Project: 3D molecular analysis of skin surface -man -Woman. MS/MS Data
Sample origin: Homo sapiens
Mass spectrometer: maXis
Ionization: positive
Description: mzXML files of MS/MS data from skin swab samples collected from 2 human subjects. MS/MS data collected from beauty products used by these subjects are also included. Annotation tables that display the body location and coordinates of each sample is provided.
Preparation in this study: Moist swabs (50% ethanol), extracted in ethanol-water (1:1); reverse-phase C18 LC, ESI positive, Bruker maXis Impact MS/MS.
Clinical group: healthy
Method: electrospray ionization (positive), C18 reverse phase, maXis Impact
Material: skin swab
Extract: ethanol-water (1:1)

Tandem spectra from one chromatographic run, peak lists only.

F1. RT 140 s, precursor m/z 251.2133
'129.057': 85 / '159.044': 91 / '182.101': 83 / '182.120': 34 / '186.046': 76 / '194.047': 81 / '201.048': 79 / '205.020': 89 / '211.038': 68 / '215.119': 70 / '217.109': 68 / '227.144': 100 / '233.249': 87 / '235.109': 26 / '235.167': 51 / '236.087': 51 / '249.100': 53 / '249.185': 89

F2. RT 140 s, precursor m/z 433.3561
'123.096': 82 / '151.066': 33 / '153.056': 69 / '175.002': 18 / '180.074': 84 / '182.938': 91 / '192.046': 29 / '210.065': 56 / '213.105': 47 / '235.128': 33 / '243.252': 25 / '248.971': 58 / '251.123': 71 / '257.125': 65 / '263.091': 95 / '275.103': 56 / '276.167': 71 / '290.101': 69 / '295.201': 76 / '315.070': 98 / '343.076': 82 / '347.406': 67 / '369.691': 35 / '372.708': 22 / '373.119': 67 / '373.854': 31 / '374.211': 56 / '389.214': 100 / '393.031': 84 / '393.216': 71 / '404.139': 69 / '415.296': 51 / '431.117': 47

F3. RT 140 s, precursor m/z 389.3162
'113.133': 37 / '149.024': 87 / '155.064': 78 / '173.057': 63 / '185.075': 65 / '197.089': 59 / '213.110': 89 / '217.156': 98 / '224.996': 87 / '227.042': 83 / '227.093': 67 / '231.135': 81 / '237.060': 69 / '239.009': 17 / '257.106': 70 / '268.085': 80 / '270.148': 78 / '279.131': 56 / '300.007': 100 / '307.114': 54 / '318.943': 44 / '327.155': 78 / '331.228': 76 / '336.061': 72 / '342.074': 78 / '343.345': 63 / '369.159': 89 / '373.096': 59 / '387.155': 81

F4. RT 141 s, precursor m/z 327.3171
'103.073': 53 / '136.072': 51 / '146.935': 35 / '149.101': 28 / '155.102': 46 / '208.106': 56 / '219.081': 68 / '229.007': 51 / '234.960': 72 / '238.066': 18 / '239.157': 59 / '252.051': 71 / '257.115': 53 / '263.133': 75 / '266.212': 18 / '267.154': 50 / '267.278': 54 / '268.023': 56 / '268.166': 66 / '285.271': 59 / '293.132': 56 / '293.207': 56 / '305.036': 100 / '305.098': 75 / '306.069': 68 / '306.940': 59 / '308.158': 56 / '309.928': 50 / '319.807': 78 / '325.155': 99 / '325.189': 88

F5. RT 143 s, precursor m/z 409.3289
'127.048': 50 / '135.006': 36 / '168.096': 34 / '199.091': 38 / '209.073': 63 / '260.149': 58 / '278.154': 53 / '337.032': 66 / '339.217': 32 / '342.236': 57 / '347.962': 53 / '348.096': 57 / '352.397': 12 / '365.155': 100 / '366.000': 34 / '381.985': 79 / '392.439': 41 / '407.205': 63

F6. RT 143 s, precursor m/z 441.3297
'119.972': 56 / '196.006': 64 / '197.995': 43 / '209.077': 56 / '211.108': 56 / '220.751': 31 / '225.106': 86 / '269.083': 70 / '279.094': 67 / '283.088': 57 / '291.166': 47 / '304.087': 46 / '309.147': 61 / '309.224': 49 / '312.110': 46 / '329.050': 43 / '338.063': 74 / '364.182': 54 / '367.040': 46 / '367.940': 50 / '371.199': 36 / '383.717': 100 / '384.244': 63 / '385.024': 73 / '393.954': 44 / '419.511': 60 / '420.119': 47 / '424.195': 43 / '425.192': 43

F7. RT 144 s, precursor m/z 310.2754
'100.011': 9 / '116.060': 5 / '136.053': 13 / '146.039': 11 / '147.042': 14 / '149.014': 11 / '162.968': 8 / '173.125': 11 / '175.034': 11 / '193.089': 5 / '201.002': 8 / '202.175': 15 / '215.096': 13 / '219.015': 12 / '221.032': 11 / '238.115': 7 / '245.046': 12 / '245.226': 12 / '249.081': 18 / '250.767': 11 / '251.089': 100 / '252.092': 20 / '253.094': 12 / '253.132': 3 / '253.769': 8 / '257.208': 3 / '268.104': 11 / '295.207': 16

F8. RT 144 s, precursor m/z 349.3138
'123.043': 97 / '128.064': 25 / '137.058': 67 / '148.965': 61 / '167.027': 66 / '183.084': 67 / '195.080': 52 / '213.049': 22 / '216.089': 59 / '218.083': 72 / '223.006': 59 / '239.080': 59 / '242.185': 50 / '246.265': 100 / '247.084': 61 / '283.851': 70 / '306.723': 81 / '309.146': 37 / '312.124': 80 / '335.055': 12 / '345.202': 94

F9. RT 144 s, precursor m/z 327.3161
'95.086': 34 / '133.088': 33 / '149.101': 28 / '172.071': 43 / '177.117': 37 / '183.988': 28 / '215.011': 38 / '220.106': 27 / '221.132': 41 / '222.225': 31 / '237.032': 29 / '246.140': 33 / '273.185': 29 / '286.995': 45 / '287.730': 23 / '288.825': 14 / '295.193': 31 / '303.681': 36 / '304.070': 49 / '306.089': 32 / '307.148': 28 / '307.194': 34 / '311.204': 33 / '325.127': 31 / '325.159': 100

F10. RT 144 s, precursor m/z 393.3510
'157.100': 26 / '167.065': 70 / '189.109': 100 / '205.068': 86 / '209.964': 86 / '211.139': 65 / '217.082': 48 / '220.996': 50 / '221.141': 47 / '237.136': 61 / '239.237': 64 / '288.162': 82 / '303.078': 41 / '308.105': 56 / '311.169': 48 / '323.984': 33 / '326.039': 79 / '349.143': 52 / '351.150': 64 / '353.021': 74 / '353.911': 24 / '357.281': 59 / '384.700': 62 / '391.690': 20

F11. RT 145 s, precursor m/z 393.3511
'149.026': 69 / '162.927': 88 / '165.040': 90 / '182.131': 58 / '183.115': 64 / '185.167': 83 / '206.988': 63 / '208.203': 63 / '221.028': 100 / '224.984': 75 / '225.118': 64 / '226.158': 69 / '232.049': 98 / '235.051': 59 / '249.137': 59 / '259.937': 54 / '282.131': 69 / '299.052': 69 / '301.107': 97 / '303.979': 46 / '310.158': 63 / '329.176': 71 / '336.134': 63 / '339.176': 64 / '359.017': 78 / '359.288': 71 / '361.079': 76 / '363.226': 54 / '364.767': 75 / '370.191': 53 / '377.092': 59 / '378.329': 56 / '384.696': 88 / '391.104': 58 / '391.198': 51 / '391.273': 63

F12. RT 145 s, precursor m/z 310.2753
'92.060': 12 / '105.070': 9 / '117.072': 16 / '118.040': 11 / '119.055': 10 / '121.032': 12 / '132.015': 11 / '135.043': 9 / '147.038': 11 / '148.049': 14 / '148.080': 12 / '149.028': 21 / '162.113': 9 / '170.148': 15 / '173.031': 10 / '175.036': 12 / '179.066': 9 / '185.140': 10 / '199.147': 9 / '201.126': 13 / '221.028': 8 / '231.093': 12 / '232.068': 16 / '245.086': 6 / '245.225': 9 / '251.090': 100 / '251.128': 11 / '252.095': 13 / '253.085': 12 / '253.937': 9 / '254.807': 6 / '256.111': 10 / '263.184': 9 / '264.241': 6 / '266.088': 10 / '271.120': 13

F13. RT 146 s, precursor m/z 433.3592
'195.942': 68 / '218.092': 55 / '220.033': 52 / '229.043': 80 / '241.180': 89 / '255.109': 45 / '268.900': 64 / '287.038': 57 / '302.372': 84 / '317.079': 52 / '333.134': 21 / '344.729': 11 / '347.134': 66 / '366.038': 82 / '366.159': 54 / '371.230': 57 / '380.213': 48 / '397.251': 43 / '417.130': 57 / '430.228': 100 / '431.244': 27

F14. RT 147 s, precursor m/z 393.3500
'117.007': 64 / '120.081': 69 / '129.990': 72 / '138.164': 42 / '138.981': 42 / '140.065': 69 / '149.967': 56 / '161.053': 63 / '169.129': 67 / '195.079': 56 / '198.210': 78 / '217.041': 44 / '250.754': 41 / '274.040': 100 / '299.086': 61 / '305.028': 80 / '310.733': 70 / '324.105': 75 / '326.060': 34 / '331.933': 44 / '352.191': 25 / '353.071': 72 / '355.241': 47 / '365.664': 25 / '367.230': 20 / '370.061': 17 / '375.212': 48 / '377.250': 44 / '383.311': 12 / '383.911': 20 / '384.656': 58 / '385.273': 20 / '388.059': 48

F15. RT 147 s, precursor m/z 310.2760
'111.116': 18 / '114.094': 13 / '119.049': 40 / '129.034': 14 / '134.032': 20 / '134.094': 13 / '140.952': 12 / '147.052': 20 / '173.007': 14 / '175.073': 14 / '179.031': 15 / '219.066': 14 / '247.237': 12 / '249.071': 19 / '249.108': 16 / '251.092': 100 / '251.823': 11 / '252.093': 18 / '252.199': 11 / '256.060': 13 / '267.130': 19 / '269.245': 12 / '271.047': 6 / '271.274': 13 / '291.135': 12 / '291.206': 18 / '294.291': 21 / '304.153': 18

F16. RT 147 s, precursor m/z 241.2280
'98.959': 57 / '123.116': 49 / '131.086': 36 / '162.110': 38 / '175.924': 13 / '179.101': 30 / '181.090': 100 / '193.014': 55 / '195.146': 51 / '197.125': 59 / '199.108': 37 / '202.239': 7 / '205.036': 57 / '209.117': 30 / '219.982': 56 / '221.028': 44 / '221.114': 36 / '222.083': 45 / '223.129': 66 / '225.136': 52 / '239.095': 34 / '239.118': 44

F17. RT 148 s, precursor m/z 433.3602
'173.043': 68 / '209.114': 86 / '211.121': 79 / '213.037': 80 / '250.930': 71 / '251.128': 75 / '292.120': 91 / '318.210': 75 / '320.087': 100 / '322.008': 80 / '340.841': 11 / '341.039': 54 / '360.121': 64 / '397.706': 79 / '402.107': 46 / '406.885': 39 / '419.159': 64 / '424.706': 48 / '428.269': 37 / '431.189': 50

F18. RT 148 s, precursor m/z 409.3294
'154.096': 59 / '165.001': 59 / '177.053': 52 / '188.067': 54 / '188.999': 27 / '195.068': 45 / '207.996': 56 / '209.072': 77 / '214.116': 59 / '227.086': 66 / '231.119': 61 / '250.126': 10 / '251.071': 49 / '261.128': 54 / '265.098': 44 / '268.084': 58 / '286.070': 68 / '345.060': 61 / '348.202': 14 / '349.179': 35 / '366.215': 65 / '389.176': 42 / '393.053': 39 / '393.096': 46 / '407.187': 100

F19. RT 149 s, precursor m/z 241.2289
'99.043': 69 / '107.051': 100 / '108.981': 66 / '115.086': 98 / '121.027': 83 / '123.076': 45 / '123.969': 48 / '132.096': 69 / '137.097': 67 / '144.092': 84 / '167.065': 80 / '175.109': 59 / '177.132': 44 / '181.122': 62 / '183.125': 81 / '189.124': 62 / '193.144': 72 / '196.109': 50 / '197.127': 70 / '199.970': 52 / '201.010': 80 / '216.979': 52 / '219.020': 52 / '219.112': 80 / '223.133': 31 / '239.093': 70 / '239.123': 72

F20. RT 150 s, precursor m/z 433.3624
'172.094': 53 / '205.118': 51 / '209.083': 48 / '232.073': 77 / '237.046': 43 / '244.071': 68 / '245.076': 40 / '288.732': 52 / '299.760': 48 / '302.080': 56 / '303.077': 44 / '320.068': 23 / '349.175': 44 / '351.085': 34 / '357.065': 65 / '360.185': 53 / '371.224': 57 / '387.235': 29 / '393.210': 44 / '413.130': 42 / '415.265': 44 / '419.159': 56 / '431.230': 100

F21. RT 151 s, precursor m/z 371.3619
'132.907': 79 / '133.082': 63 / '177.115': 79 / '197.063': 58 / '197.102': 95 / '215.895': 63 / '221.139': 88 / '241.735': 61 / '244.086': 58 / '283.069': 35 / '283.176': 60 / '295.066': 70 / '297.120': 61 / '297.161': 74 / '298.068': 100 / '308.358': 16 / '309.170': 60 / '311.069': 86 / '311.143': 68 / '313.971': 28 / '324.097': 79 / '329.207': 100 / '335.155': 79 / '342.076': 42 / '350.929': 74 / '354.018': 61 / '369.191': 61 / '369.206': 53 / '369.214': 53 / '369.333': 28

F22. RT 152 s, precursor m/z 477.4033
'139.075': 51 / '151.034': 69 / '167.044': 76 / '203.926': 59 / '221.075': 27 / '233.114': 64 / '235.120': 66 / '247.127': 44 / '264.088': 61 / '271.083': 47 / '277.102': 71 / '295.042': 56 / '296.209': 69 / '301.147': 100 / '305.142': 47 / '329.168': 83 / '336.100': 92 / '341.892': 85 / '346.207': 47 / '356.904': 66 / '386.981': 25 / '416.483': 80 / '417.312': 78 / '418.145': 49 / '425.219': 24 / '439.990': 56 / '441.259': 86 / '457.189': 61 / '458.240': 58 / '458.926': 8 / '459.259': 58 / '461.107': 42 / '475.117': 71 / '475.229': 29 / '475.286': 47

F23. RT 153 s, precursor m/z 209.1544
'131.998': 69 / '132.983': 88 / '143.987': 100 / '207.093': 69

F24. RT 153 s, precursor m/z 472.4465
'145.051': 35 / '147.077': 40 / '161.915': 22 / '175.112': 36 / '179.074': 36 / '180.926': 26 / '181.044': 21 / '216.042': 40 / '221.081': 38 / '232.950': 29 / '242.147': 26 / '261.105': 35 / '261.128': 28 / '263.151': 41 / '269.034': 32 / '272.090': 26 / '274.069': 29 / '299.137': 24 / '311.919': 19 / '318.093': 36 / '333.199': 33 / '376.917': 26 / '383.170': 29 / '393.140': 26 / '400.341': 27 / '406.139': 22 / '410.099': 26 / '411.204': 23 / '422.163': 22 / '453.774': 21 / '455.252': 100 / '456.254': 28 / '457.138': 44 / '457.270': 28 / '469.210': 19 / '470.176': 29

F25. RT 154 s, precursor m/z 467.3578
'97.024': 82 / '121.064': 67 / '140.046': 75 / '153.129': 78 / '155.012': 60 / '180.148': 67 / '195.034': 93 / '205.010': 57 / '213.083': 75 / '213.109': 88 / '239.211': 78 / '243.083': 70 / '265.143': 67 / '267.149': 70 / '268.077': 47 / '279.146': 73 / '283.157': 85 / '285.129': 62 / '285.173': 60 / '286.101': 77 / '298.233': 50 / '313.094': 75 / '339.197': 72 / '358.989': 53 / '362.432': 53 / '379.192': 82 / '388.200': 53 / '390.662': 62 / '404.841': 57 / '427.096': 65 / '449.182': 47 / '457.240': 50 / '461.385': 100 / '462.668': 48 / '464.099': 50 / '465.283': 80

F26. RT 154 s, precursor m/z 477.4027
'147.045': 81 / '153.051': 93 / '167.072': 86 / '169.051': 66 / '189.053': 64 / '200.102': 58 / '205.030': 80 / '217.090': 59 / '221.081': 76 / '225.096': 98 / '244.983': 61 / '253.087': 71 / '259.077': 75 / '260.032': 70 / '273.046': 83 / '297.110': 86 / '305.128': 70 / '313.055': 59 / '331.153': 59 / '350.951': 70 / '356.032': 73 / '357.163': 83 / '380.658': 54 / '381.998': 78 / '386.973': 71 / '395.111': 71 / '395.744': 56 / '407.070': 66 / '408.247': 76 / '412.088': 61 / '415.257': 75 / '417.161': 73 / '432.467': 100 / '460.501': 71 / '461.141': 78 / '475.242': 59

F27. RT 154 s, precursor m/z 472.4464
'129.097': 2 / '133.089': 18 / '137.057': 6 / '147.076': 13 / '163.033': 21 / '181.057': 16 / '203.796': 5 / '221.075': 15 / '249.139': 13 / '262.138': 6 / '282.146': 10 / '301.168': 14 / '319.055': 16 / '337.732': 12 / '367.114': 16 / '368.229': 7 / '368.332': 6 / '399.263': 8 / '402.283': 8 / '411.059': 11 / '425.034': 9 / '428.038': 9 / '435.327': 13 / '441.197': 18 / '449.212': 9 / '452.696': 7 / '454.970': 16 / '455.252': 100 / '456.254': 21 / '456.959': 3 / '469.231': 11 / '469.275': 8 / '469.391': 8 / '470.202': 12

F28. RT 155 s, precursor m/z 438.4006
'140.975': 91 / '189.119': 85 / '197.924': 94 / '199.068': 72 / '251.084': 64 / '289.073': 87 / '290.073': 17 / '290.982': 94 / '292.191': 26 / '301.061': 66 / '305.104': 58 / '306.105': 55 / '307.084': 87 / '307.311': 79 / '308.131': 55 / '320.065': 100 / '321.117': 72 / '340.198': 38 / '347.103': 51 / '373.048': 94 / '381.182': 91 / '381.237': 74 / '385.898': 26 / '397.182': 49 / '402.410': 43 / '407.130': 77 / '419.224': 70 / '423.182': 60

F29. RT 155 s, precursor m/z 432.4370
'133.086': 12 / '157.919': 12 / '163.114': 5 / '177.111': 9 / '178.111': 13 / '181.119': 12 / '239.143': 11 / '255.098': 4 / '258.715': 13 / '265.167': 16 / '275.197': 14 / '278.123': 10 / '280.137': 9 / '281.081': 12 / '293.939': 11 / '303.108': 11 / '305.110': 9 / '309.162': 6 / '322.197': 10 / '328.204': 28 / '334.034': 10 / '340.150': 8 / '340.888': 10 / '343.092': 5 / '343.118': 4 / '371.224': 12 / '391.941': 19 / '403.049': 12 / '409.281': 14 / '413.220': 12 / '414.207': 13 / '415.251': 100 / '416.264': 12 / '417.169': 10 / '417.267': 15 / '419.940': 6

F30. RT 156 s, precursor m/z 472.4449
'123.047': 16 / '133.087': 14 / '137.059': 21 / '155.071': 16 / '156.980': 19 / '168.061': 22 / '201.137': 25 / '248.891': 13 / '257.066': 18 / '259.157': 16 / '261.128': 19 / '262.012': 14 / '262.148': 32 / '286.168': 14 / '309.089': 16 / '324.133': 22 / '327.066': 14 / '338.164': 16 / '340.088': 16 / '341.079': 18 / '367.183': 14 / '370.921': 13 / '381.089': 18 / '383.080': 21 / '410.155': 18 / '410.869': 19 / '411.220': 17 / '414.912': 14 / '415.262': 18 / '434.268': 23 / '440.711': 17 / '455.248': 100 / '455.305': 18 / '456.242': 30 / '457.243': 14 / '461.137': 19

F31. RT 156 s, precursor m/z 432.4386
'107.047': 4 / '133.086': 9 / '145.049': 4 / '151.041': 4 / '151.087': 4 / '171.116': 3 / '177.107': 4 / '193.010': 4 / '221.138': 8 / '222.144': 3 / '228.046': 3 / '240.045': 5 / '240.073': 4 / '250.075': 5 / '258.942': 4 / '277.141': 4 / '278.046': 3 / '300.884': 3 / '303.079': 4 / '303.111': 4 / '309.188': 3 / '313.121': 5 / '327.213': 4 / '334.059': 3 / '351.155': 4 / '353.227': 4 / '373.312': 4 / '391.192': 3 / '397.236': 5 / '401.041': 5 / '404.151': 3 / '412.200': 4 / '415.253': 100 / '416.254': 24 / '417.260': 5 / '430.254': 4

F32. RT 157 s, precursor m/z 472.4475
'133.086': 12 / '137.061': 14 / '149.056': 13 / '199.093': 15 / '209.908': 9 / '215.138': 16 / '229.102': 13 / '243.120': 10 / '243.141': 11 / '256.087': 17 / '264.984': 16 / '267.090': 12 / '305.172': 15 / '306.174': 11 / '324.200': 14 / '330.092': 13 / '331.087': 9 / '342.237': 7 / '351.095': 3 / '383.075': 12 / '412.221': 14 / '415.252': 27 / '438.228': 9 / '443.212': 14 / '447.748': 13 / '447.786': 3 / '449.320': 11 / '455.250': 100 / '456.248': 23 / '458.256': 10 / '458.422': 4 / '459.099': 6 / '470.386': 11

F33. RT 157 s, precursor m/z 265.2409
'80.098': 42 / '109.061': 44 / '129.070': 44 / '155.075': 39 / '160.056': 35 / '181.060': 12 / '183.095': 45 / '185.968': 38 / '187.096': 38 / '191.099': 49 / '197.977': 22 / '203.068': 100 / '204.059': 61 / '205.121': 46 / '209.122': 43 / '217.119': 42 / '221.036': 19 / '245.122': 35 / '247.145': 16 / '249.110': 45 / '263.160': 28

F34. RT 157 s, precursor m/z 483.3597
'89.041': 69 / '90.916': 58 / '113.056': 63 / '133.022': 44 / '137.062': 74 / '145.927': 63 / '153.122': 43 / '155.085': 70 / '201.068': 60 / '221.062': 50 / '222.067': 57 / '238.178': 74 / '239.068': 48 / '241.129': 58 / '251.080': 45 / '253.108': 52 / '257.155': 66 / '267.070': 67 / '283.095': 48 / '284.161': 54 / '298.111': 49 / '308.029': 48 / '309.081': 44 / '315.123': 100 / '317.074': 57 / '319.093': 51 / '330.070': 50 / '331.105': 49 / '333.059': 56 / '334.179': 61 / '351.155': 45 / '368.006': 60 / '401.691': 56 / '438.466': 48 / '456.167': 46 / '481.246': 44

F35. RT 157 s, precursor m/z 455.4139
'98.978': 100 / '133.086': 79 / '133.102': 32 / '139.039': 61 / '157.067': 77 / '173.071': 69 / '192.039': 21 / '197.932': 71 / '199.095': 79 / '205.052': 73 / '217.116': 74 / '226.088': 73 / '227.115': 63 / '243.101': 61 / '246.004': 48 / '254.145': 77 / '267.061': 66 / '275.071': 47 / '283.149': 65 / '287.141': 65 / '325.075': 47 / '329.080': 68 / '332.123': 65 / '339.075': 44 / '341.145': 56 / '351.043': 81 / '373.162': 69 / '387.277': 29 / '396.170': 47 / '401.109': 81 / '408.138': 56 / '412.091': 32 / '413.190': 63 / '419.158': 56 / '435.139': 37 / '453.222': 63

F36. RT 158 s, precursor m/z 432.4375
'105.069': 5 / '133.083': 11 / '136.096': 4 / '147.119': 5 / '167.102': 4 / '177.114': 8 / '178.117': 5 / '190.052': 4 / '204.132': 4 / '205.984': 4 / '207.965': 5 / '219.122': 4 / '221.125': 4 / '227.204': 5 / '257.077': 4 / '265.170': 9 / '283.138': 4 / '301.238': 5 / '303.078': 4 / '309.195': 6 / '311.000': 4 / '327.194': 7 / '337.993': 5 / '347.872': 5 / '353.121': 4 / '371.225': 11 / '372.228': 4 / '373.210': 4 / '385.121': 4 / '397.076': 4 / '415.250': 100 / '416.250': 27 / '416.294': 5 / '417.256': 7 / '430.063': 4 / '430.207': 5

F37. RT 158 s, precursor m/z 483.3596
'119.018': 24 / '127.932': 25 / '137.058': 100 / '151.072': 29 / '161.059': 33 / '166.075': 25 / '169.055': 35 / '173.131': 21 / '177.065': 28 / '178.075': 25 / '193.062': 28 / '212.040': 22 / '225.092': 22 / '237.088': 28 / '240.115': 30 / '265.092': 22 / '269.164': 36 / '271.058': 24 / '278.061': 35 / '310.120': 30 / '315.122': 54 / '316.109': 23 / '318.086': 28 / '331.966': 23 / '338.055': 34 / '354.990': 27 / '370.015': 34 / '402.443': 43 / '406.168': 30 / '410.197': 25 / '431.157': 25 / '434.164': 31 / '441.151': 30 / '477.684': 24 / '481.130': 28 / '481.183': 27

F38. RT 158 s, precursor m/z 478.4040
'131.958': 47 / '133.052': 66 / '149.058': 52 / '149.092': 45 / '150.093': 61 / '173.092': 43 / '175.079': 44 / '177.059': 44 / '191.112': 41 / '201.005': 40 / '210.071': 46 / '223.087': 50 / '225.083': 50 / '229.047': 45 / '245.118': 58 / '248.209': 49 / '252.133': 47 / '257.115': 60 / '262.946': 42 / '269.079': 53 / '271.094': 42 / '272.051': 54 / '293.095': 47 / '295.098': 100 / '297.070': 40 / '297.109': 43 / '315.172': 46 / '321.239': 46 / '328.123': 42 / '373.130': 41 / '417.117': 41 / '449.166': 42 / '458.219': 52 / '473.990': 86 / '475.169': 45 / '476.267': 42

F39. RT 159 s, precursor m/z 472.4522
'148.047': 31 / '156.082': 12 / '182.048': 31 / '192.996': 36 / '214.120': 48 / '219.119': 34 / '230.108': 20 / '236.108': 4 / '247.109': 35 / '287.086': 36 / '305.153': 9 / '337.200': 29 / '347.104': 26 / '365.105': 28 / '384.192': 17 / '387.201': 17 / '410.265': 22 / '411.235': 39 / '415.253': 26 / '415.282': 26 / '416.236': 31 / '421.138': 12 / '430.133': 31 / '437.227': 29 / '441.080': 31 / '453.143': 37 / '455.246': 100 / '455.295': 39 / '456.245': 26 / '470.237': 60

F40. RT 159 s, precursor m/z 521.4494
'88.005': 36 / '110.981': 82 / '150.100': 62 / '161.094': 64 / '167.068': 52 / '181.077': 44 / '187.128': 36 / '193.076': 84 / '197.055': 72 / '211.093': 51 / '214.121': 92 / '232.884': 79 / '235.066': 54 / '240.136': 79 / '256.971': 46 / '259.001': 61 / '273.099': 41 / '280.325': 41 / '281.150': 74 / '297.111': 44 / '304.882': 30 / '312.236': 75 / '323.328': 82 / '343.108': 51 / '371.190': 57 / '379.897': 67 / '408.075': 59 / '419.131': 67 / '444.521': 87 / '445.092': 34 / '449.068': 44 / '475.112': 69 / '489.212': 77 / '502.246': 100 / '517.410': 41 / '519.104': 66
